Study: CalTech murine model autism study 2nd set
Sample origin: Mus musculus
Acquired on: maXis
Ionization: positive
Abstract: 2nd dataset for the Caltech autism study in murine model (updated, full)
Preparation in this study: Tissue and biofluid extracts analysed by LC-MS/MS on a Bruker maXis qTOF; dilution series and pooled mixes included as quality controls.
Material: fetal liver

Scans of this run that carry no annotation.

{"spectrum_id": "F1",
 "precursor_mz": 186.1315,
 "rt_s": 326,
 "mz": [93.0542,97.9723,127.0942,130.0039,145.0986,163.1165,176.0712,180.0710,181.1250,186.1337],
 "intensity": [90,104,183,90,244,1000,104,135,579,517]}

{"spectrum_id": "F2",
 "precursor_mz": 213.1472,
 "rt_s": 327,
 "mz": [147.8454,149.9323,155.0416,162.0101,177.0188,182.9199,185.0163,194.1273,207.9586,213.1479],
 "intensity": [63,79,138,154,107,91,75,87,83,1000]}

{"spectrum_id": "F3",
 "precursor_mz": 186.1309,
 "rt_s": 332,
 "mz": [75.0272,93.0406,127.0917,128.0952,145.1030,163.1165,164.0597,167.0236,181.1261,186.1309],
 "intensity": [90,82,92,56,80,1000,176,86,308,348]}

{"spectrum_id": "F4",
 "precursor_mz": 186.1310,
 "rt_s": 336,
 "mz": [79.0027,127.0958,132.9909,144.9980,163.1147,173.0456,176.0389,181.1229,182.1298,186.1312],
 "intensity": [133,170,137,120,1000,125,133,382,178,776]}

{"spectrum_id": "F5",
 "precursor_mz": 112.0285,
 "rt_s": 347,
 "mz": [93.0213,99.0205,102.0263,112.0269],
 "intensity": [184,137,51,1000]}

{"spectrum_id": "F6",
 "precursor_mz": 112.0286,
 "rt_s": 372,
 "mz": [88.0246,93.0195,97.0082,99.0241,100.0124,100.9858,103.0245,108.0306,112.0282],
 "intensity": [176,338,111,208,144,116,162,148,1000]}

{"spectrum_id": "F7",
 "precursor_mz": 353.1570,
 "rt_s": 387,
 "mz": [132.9944,207.9867,257.0044,297.3482,315.1102,317.1765,329.0489,332.0243,345.9883,353.1574],
 "intensity": [102,102,95,105,108,95,85,139,102,1000]}

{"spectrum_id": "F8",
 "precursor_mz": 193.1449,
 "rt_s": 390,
 "mz": [82.0655,83.0724,84.0794,84.0960,112.0249,130.9981,135.0365,138.1274,157.0753,169.0513],
 "intensity": [234,1000,363,121,165,124,116,101,147,103]}

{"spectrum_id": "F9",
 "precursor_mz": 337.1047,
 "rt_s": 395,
 "mz": [119.0021,207.9474,247.0057,271.9433,289.1770,290.1098,290.2146,293.2449,335.2230,337.1075],
 "intensity": [68,65,84,95,74,74,71,79,163,1000]}

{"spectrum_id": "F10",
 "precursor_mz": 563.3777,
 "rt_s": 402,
 "mz": [195.9951,260.9841,269.9937,399.4516,419.0158,420.9702,423.0970,481.8453,505.8899,563.3732],
 "intensity": [94,73,84,71,94,81,73,87,73,1000]}

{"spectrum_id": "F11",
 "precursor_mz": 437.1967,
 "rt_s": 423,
 "mz": [95.0461,167.0306,250.9291,269.0122,281.1908,291.1589,292.9490,413.5094,435.2196,437.1941],
 "intensity": [63,56,58,58,61,61,56,60,75,1000]}

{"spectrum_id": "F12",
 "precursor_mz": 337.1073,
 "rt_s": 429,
 "mz": [111.1156,163.0815,262.9240,264.9063,265.1360,270.7397,286.0268,293.0193,335.1922,337.1065],
 "intensity": [71,101,71,136,84,87,79,84,90,1000]}

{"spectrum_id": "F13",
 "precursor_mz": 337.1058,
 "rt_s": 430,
 "mz": [155.0056,192.9807,215.1035,227.0098,234.8987,263.0084,274.1214,279.2330,311.9995,337.1077],
 "intensity": [55,62,51,55,65,117,84,51,62,1000]}

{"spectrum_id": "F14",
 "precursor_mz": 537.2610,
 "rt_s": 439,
 "mz": [119.0853,123.0541,135.0797,281.1373,295.1181,415.2100,416.2157,437.1969,462.0269,482.0093],
 "intensity": [625,1000,302,198,91,702,149,128,114,119]}

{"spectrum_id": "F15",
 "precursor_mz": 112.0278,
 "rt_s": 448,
 "mz": [79.0179,84.0161,88.0215,89.0022,93.0214,97.0083,97.0286,99.0201,100.0294,112.0276],
 "intensity": [223,391,230,146,299,230,161,223,226,1000]}

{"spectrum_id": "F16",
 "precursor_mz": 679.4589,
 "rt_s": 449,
 "mz": [263.9047,299.1662,408.7817,412.9007,456.7019,586.0399,589.1218,592.5883,613.4388,679.4592],
 "intensity": [30,29,35,31,57,29,29,49,34,1000]}

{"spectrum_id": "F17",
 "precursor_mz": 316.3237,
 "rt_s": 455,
 "mz": [82.9485,149.0130,149.0581,162.9888,188.9658,208.0793,225.0906,254.0042,268.9707,298.1205],
 "intensity": [778,667,1000,750,723,667,834,750,862,834]}

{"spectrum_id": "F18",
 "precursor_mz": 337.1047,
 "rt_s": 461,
 "mz": [80.9505,112.0506,163.0095,196.0328,248.9582,255.0107,298.2957,317.0146,335.2120,337.1068],
 "intensity": [53,50,47,50,53,110,49,63,81,1000]}

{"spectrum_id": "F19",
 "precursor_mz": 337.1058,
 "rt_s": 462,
 "mz": [157.0099,218.9364,220.9596,223.9812,263.1533,277.1786,293.0010,313.0177,318.9475,337.1035],
 "intensity": [66,71,55,57,55,59,82,55,59,1000]}

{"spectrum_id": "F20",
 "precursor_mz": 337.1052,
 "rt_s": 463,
 "mz": [87.0436,185.0262,189.1225,203.0599,204.9088,239.0391,277.1505,333.1591,335.1153,337.1056],
 "intensity": [37,35,71,41,66,43,37,43,40,1000]}

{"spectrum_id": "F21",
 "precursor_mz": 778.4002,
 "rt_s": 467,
 "mz": [146.9829,152.0712,201.1260,313.2738,314.2741,532.2999,533.3077,580.3185,760.4073,778.4005],
 "intensity": [254,496,184,985,217,717,254,184,334,1000]}

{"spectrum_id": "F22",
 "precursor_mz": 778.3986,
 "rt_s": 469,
 "mz": [146.9803,152.0665,220.0387,313.2738,314.2860,532.2493,532.3033,563.3243,761.3839,778.4019],
 "intensity": [195,199,191,987,284,220,538,186,191,1000]}

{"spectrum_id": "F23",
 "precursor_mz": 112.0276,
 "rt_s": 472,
 "mz": [75.0082,84.0133,87.9655,88.0043,93.0199,97.0069,99.0200,106.0131,107.0142,112.0288],
 "intensity": [117,142,97,101,433,255,194,109,138,1000]}

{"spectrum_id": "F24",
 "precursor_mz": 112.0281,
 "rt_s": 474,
 "mz": [75.0095,88.0052,89.0927,106.0154,107.0122,112.0292],
 "intensity": [156,177,82,197,177,1000]}

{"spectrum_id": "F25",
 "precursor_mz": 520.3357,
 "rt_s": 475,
 "mz": [106.0530,184.0341,184.0739,257.1126,273.1695,350.2824,470.7516,478.3267,498.7765,520.3411],
 "intensity": [39,38,1000,43,69,50,45,40,40,321]}

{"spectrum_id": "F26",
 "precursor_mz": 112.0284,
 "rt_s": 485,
 "mz": [93.0163,98.0041,99.0226,100.0114,100.0313,101.0098,102.0235,106.0158,110.0181,112.0303],
 "intensity": [192,179,170,406,147,147,143,428,299,1000]}

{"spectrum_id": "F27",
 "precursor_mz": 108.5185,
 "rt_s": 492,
 "mz": [87.0031,92.0160,96.0081,98.0125],
 "intensity": [482,750,1000,357]}

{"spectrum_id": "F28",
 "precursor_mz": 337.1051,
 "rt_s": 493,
 "mz": [142.9497,179.0671,207.0178,279.2497,281.3524,296.0661,311.2275,335.1422,335.2277,337.1051],
 "intensity": [102,102,152,115,152,99,102,106,99,1000]}

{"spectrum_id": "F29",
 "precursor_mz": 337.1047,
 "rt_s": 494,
 "mz": [134.9772,172.9568,237.9420,244.9425,259.1211,291.1935,320.9965,333.2323,335.1833,337.1079],
 "intensity": [94,115,124,111,124,103,137,103,103,1000]}

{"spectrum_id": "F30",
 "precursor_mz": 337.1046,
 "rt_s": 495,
 "mz": [133.0858,157.0330,239.9774,266.0076,272.0270,316.8824,331.2204,335.0136,335.2296,337.1075],
 "intensity": [69,81,95,75,66,75,81,84,69,1000]}

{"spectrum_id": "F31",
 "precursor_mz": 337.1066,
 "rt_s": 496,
 "mz": [207.1045,210.9705,222.0028,222.0313,250.1486,263.1894,265.1271,276.9586,302.9818,337.1043],
 "intensity": [96,147,139,143,70,81,131,73,93,1000]}

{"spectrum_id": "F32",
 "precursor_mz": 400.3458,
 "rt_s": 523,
 "mz": [85.0277,124.9985,322.2074,331.2183,337.2004,339.2217,341.2669,355.2181,357.2307,400.3419],
 "intensity": [302,202,135,204,247,272,131,281,140,1000]}

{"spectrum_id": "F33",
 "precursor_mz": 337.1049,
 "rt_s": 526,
 "mz": [135.0050,194.9243,226.9887,229.9439,241.1035,258.9587,271.1562,289.1344,304.1456,337.1049],
 "intensity": [106,80,77,112,106,77,77,90,103,1000]}

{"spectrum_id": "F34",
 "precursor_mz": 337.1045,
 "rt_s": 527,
 "mz": [131.0022,225.0116,227.0874,228.0863,249.1845,258.0239,309.2127,318.9163,335.2108,337.1084],
 "intensity": [87,96,93,80,115,83,135,87,83,1000]}

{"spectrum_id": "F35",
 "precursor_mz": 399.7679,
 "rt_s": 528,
 "mz": [163.0336,288.0204,314.8947,331.2174,337.2069,339.2229,341.2700,355.2175,358.2367,399.7693],
 "intensity": [224,154,143,245,654,1000,143,290,171,199]}

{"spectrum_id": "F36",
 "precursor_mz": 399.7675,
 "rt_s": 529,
 "mz": [99.1116,117.9932,287.0877,313.2151,329.0080,331.2102,337.2049,339.2170,357.2391,399.7720],
 "intensity": [403,310,326,341,318,434,496,1000,984,388]}

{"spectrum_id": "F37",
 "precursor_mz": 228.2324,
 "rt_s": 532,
 "mz": [97.1036,125.0957,184.9865,189.0041,201.0563,202.9710,203.0116,204.9941,206.0334,228.2339],
 "intensity": [122,114,130,138,165,142,154,134,130,1000]}

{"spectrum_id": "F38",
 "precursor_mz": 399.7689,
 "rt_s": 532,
 "mz": [103.0434,118.9980,163.0184,266.9424,319.1960,321.2041,331.2122,337.2040,339.2192,357.2331],
 "intensity": [234,228,297,222,380,222,563,1000,411,816]}

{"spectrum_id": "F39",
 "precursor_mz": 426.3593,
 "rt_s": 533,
 "mz": [85.0281,118.0012,135.1130,306.1614,323.0056,356.4413,361.6519,395.7644,424.7865,426.3546],
 "intensity": [172,36,38,36,36,42,39,60,54,1000]}

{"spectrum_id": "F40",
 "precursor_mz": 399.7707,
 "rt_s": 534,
 "mz": [207.0967,331.2238,332.2140,337.2036,338.1484,338.2093,339.2242,340.2217,355.2349,357.2333],
 "intensity": [153,153,146,1000,188,192,590,245,203,433]}

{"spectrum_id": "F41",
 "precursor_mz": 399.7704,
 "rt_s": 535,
 "mz": [86.0947,163.0104,321.2114,331.0768,331.2137,337.2016,339.2207,357.2290,397.7397,399.7668],
 "intensity": [297,229,223,217,332,886,1000,314,400,840]}

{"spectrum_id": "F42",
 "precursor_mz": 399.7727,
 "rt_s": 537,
 "mz": [125.0003,184.0775,313.2035,331.2189,332.2217,337.2051,338.2058,339.2208,357.2338,399.7729],
 "intensity": [301,168,188,277,118,402,211,1000,202,136]}

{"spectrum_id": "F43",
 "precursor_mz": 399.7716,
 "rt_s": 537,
 "mz": [125.0028,184.0727,225.9141,295.1935,313.2091,331.2158,337.2051,338.2080,339.2212,357.2295],
 "intensity": [139,199,162,150,199,372,1000,417,586,361]}

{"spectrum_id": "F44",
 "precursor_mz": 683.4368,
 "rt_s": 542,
 "mz": [410.7981,433.7324,573.6385,586.9854,618.4120,636.2414,641.6833,664.6299,674.8865,683.4332],
 "intensity": [50,57,65,50,67,47,50,63,52,1000]}

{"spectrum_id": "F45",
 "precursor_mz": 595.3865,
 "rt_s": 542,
 "mz": [155.0666,156.0787,280.1497,407.7394,408.2653,419.4060,469.2423,547.2446,552.8485,595.3820],
 "intensity": [57,40,41,40,43,41,41,41,39,1000]}

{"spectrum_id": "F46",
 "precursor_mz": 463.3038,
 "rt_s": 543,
 "mz": [118.9156,334.9585,341.2742,417.1897,419.9553,423.2145,431.2947,452.7382,461.2349,463.3034],
 "intensity": [48,80,56,103,52,62,56,62,50,1000]}

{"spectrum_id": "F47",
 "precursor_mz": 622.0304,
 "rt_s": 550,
 "mz": [125.9959,267.9431,344.1190,391.9771,413.9816,475.9898,540.0098,558.0101,619.3732,622.0262],
 "intensity": [44,102,43,49,47,58,147,77,62,1000]}

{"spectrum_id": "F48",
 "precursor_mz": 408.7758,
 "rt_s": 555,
 "mz": [184.0795,185.0464,239.2386,331.2177,332.2179,337.1863,385.0209,397.7274,398.3480,399.3508],
 "intensity": [852,375,409,1000,580,489,375,398,420,591]}

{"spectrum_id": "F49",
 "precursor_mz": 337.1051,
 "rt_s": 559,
 "mz": [111.1198,133.0415,137.1293,167.0258,189.0450,254.9992,279.0877,279.1456,283.1691,337.1089],
 "intensity": [98,63,80,94,87,73,94,70,70,1000]}

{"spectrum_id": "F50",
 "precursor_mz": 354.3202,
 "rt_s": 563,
 "mz": [75.0246,261.1010,300.0308,305.9185,312.1176,315.8817,331.3048,332.3063,352.2530,354.3195],
 "intensity": [153,159,185,153,146,198,605,261,490,1000]}

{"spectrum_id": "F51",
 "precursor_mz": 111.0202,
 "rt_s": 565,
 "mz": [78.9975,88.0031,88.0233,93.0213,97.0092,98.0060,103.0482,103.0624,106.0144,109.0182],
 "intensity": [161,161,395,178,1000,128,172,133,333,244]}

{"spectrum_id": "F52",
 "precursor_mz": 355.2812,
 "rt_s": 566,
 "mz": [117.0692,131.0884,134.0582,135.0789,188.9580,277.0943,304.9550,331.3061,331.7397,355.2809],
 "intensity": [96,96,85,202,110,96,149,309,124,1000]}

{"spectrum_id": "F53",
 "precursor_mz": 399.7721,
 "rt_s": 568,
 "mz": [85.1025,184.0746,313.2022,331.1815,331.2184,337.2056,339.2198,355.2179,357.2333,399.7691],
 "intensity": [148,199,178,139,240,809,1000,273,492,713]}

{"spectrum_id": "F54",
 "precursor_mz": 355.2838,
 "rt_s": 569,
 "mz": [75.0258,97.0967,113.0230,149.0191,150.1335,190.1308,236.9613,295.2807,331.2980,355.2799],
 "intensity": [90,94,101,119,87,94,87,101,101,1000]}

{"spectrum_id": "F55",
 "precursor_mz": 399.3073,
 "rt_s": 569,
 "mz": [86.0948,180.9561,184.0746,264.2708,331.2134,337.2081,339.2246,340.2268,357.2331,399.3104],
 "intensity": [102,77,91,65,115,618,287,95,183,1000]}

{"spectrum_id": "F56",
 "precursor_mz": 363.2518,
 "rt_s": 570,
 "mz": [95.0791,96.9408,121.0011,173.0163,197.0181,273.2160,339.0190,357.0340,361.1794,363.2514],
 "intensity": [58,89,110,65,67,82,72,67,158,1000]}

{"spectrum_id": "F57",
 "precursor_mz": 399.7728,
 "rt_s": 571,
 "mz": [86.0971,163.0182,313.2106,319.1981,331.2206,337.2058,339.2188,355.2141,356.2186,357.2277],
 "intensity": [419,223,388,137,268,419,1000,158,141,498]}

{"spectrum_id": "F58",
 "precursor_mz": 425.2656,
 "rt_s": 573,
 "mz": [140.1423,184.0760,212.0935,331.2238,339.1675,343.1977,354.2366,361.2000,422.6949,425.2702],
 "intensity": [91,97,114,133,105,147,91,105,108,1000]}

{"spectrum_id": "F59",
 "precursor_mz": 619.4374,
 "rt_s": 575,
 "mz": [245.9490,268.9956,269.9394,314.9447,331.9557,336.9782,478.0000,478.3175,540.0128,619.4396],
 "intensity": [37,41,38,41,43,37,54,39,103,1000]}

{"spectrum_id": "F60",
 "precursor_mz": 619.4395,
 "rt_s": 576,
 "mz": [184.0732,247.9327,313.0016,331.9521,460.2471,463.7082,505.3368,513.9341,540.0067,619.4409],
 "intensity": [132,36,38,66,37,41,38,47,69,1000]}
